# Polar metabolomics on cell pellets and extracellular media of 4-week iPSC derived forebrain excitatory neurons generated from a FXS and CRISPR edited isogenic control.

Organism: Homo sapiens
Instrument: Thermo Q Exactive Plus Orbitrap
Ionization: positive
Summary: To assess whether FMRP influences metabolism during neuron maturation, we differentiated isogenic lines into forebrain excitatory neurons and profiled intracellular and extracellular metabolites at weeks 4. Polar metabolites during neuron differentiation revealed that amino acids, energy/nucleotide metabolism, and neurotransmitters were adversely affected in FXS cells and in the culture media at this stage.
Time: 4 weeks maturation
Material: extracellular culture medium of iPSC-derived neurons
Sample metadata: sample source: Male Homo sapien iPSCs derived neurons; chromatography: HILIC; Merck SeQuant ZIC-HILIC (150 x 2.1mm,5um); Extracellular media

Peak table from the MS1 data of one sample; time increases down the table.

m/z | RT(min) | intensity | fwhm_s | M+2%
550.628 | 4.23 | 6.3e4 | 44 | -
168.088 | 4.23 | 6.0e4 | 17 | -
119.061 | 4.23 | 4.5e4 | 27 | -
140.093 | 4.25 | 6.1e4 | 27 | -
201.160 | 4.25 | 5.5e4 | 27 | -
184.133 | 4.25 | 5.2e4 | 33 | -
197.129 | 4.25 | 5.0e4 | 24 | -
127.070 | 4.28 | 6.7e4 | 58 | -
211.119 | 4.28 | 5.9e4 | 23 | -
258.108 | 4.30 | 9.4e4 | 17 | -
152.101 | 4.30 | 6.0e4 | 33 | -
140.118 | 4.30 | 5.4e4 | 14 | -
139.018 | 4.33 | 1.9e5 | 97 | -
126.086 | 4.33 | 9.0e4 | 144 | -
280.090 | 4.33 | 6.3e4 | 11 | -
206.067 | 4.33 | 5.9e4 | 19 | -
81.070 | 4.33 | 5.7e4 | 16 | -
236.073 | 4.33 | 5.7e4 | 26 | -
200.165 | 4.33 | 5.6e4 | 17 | -
130.106 | 4.33 | 5.4e4 | 10 | -
187.144 | 4.33 | 4.4e4 | 13 | -
137.082 | 4.35 | 8.0e5 | 51 | -
222.085 | 4.35 | 2.4e5 | 19 | -
402.126 | 4.35 | 2.2e5 | 31 | -
200.103 | 4.35 | 1.8e5 | 20 | -
144.102 | 4.35 | 1.7e5 | 151 | -
251.069 | 4.35 | 1.6e5 | 20 | -
132.066 | 4.35 | 1.3e5 | 31 | -
133.105 | 4.35 | 6.5e4 | 44 | -
390.117 | 4.35 | 5.2e4 | 19 | -
212.165 | 4.35 | 5.1e4 | 23 | -
183.076 | 4.37 | 2.1e5 | 19 | -
221.092 | 4.37 | 1.6e5 | 17 | -
180.138 | 4.37 | 1.1e5 | 39 | -
137.107 | 4.37 | 1.0e5 | 100 | -
169.072 | 4.37 | 6.0e4 | 24 | -
221.103 | 4.37 | 5.3e4 | 17 | -
157.170 | 4.37 | 5.2e4 | 10 | -
186.087 | 4.37 | 5.1e4 | 20 | -
184.097 | 4.40 | 1.6e5 | 24 | -
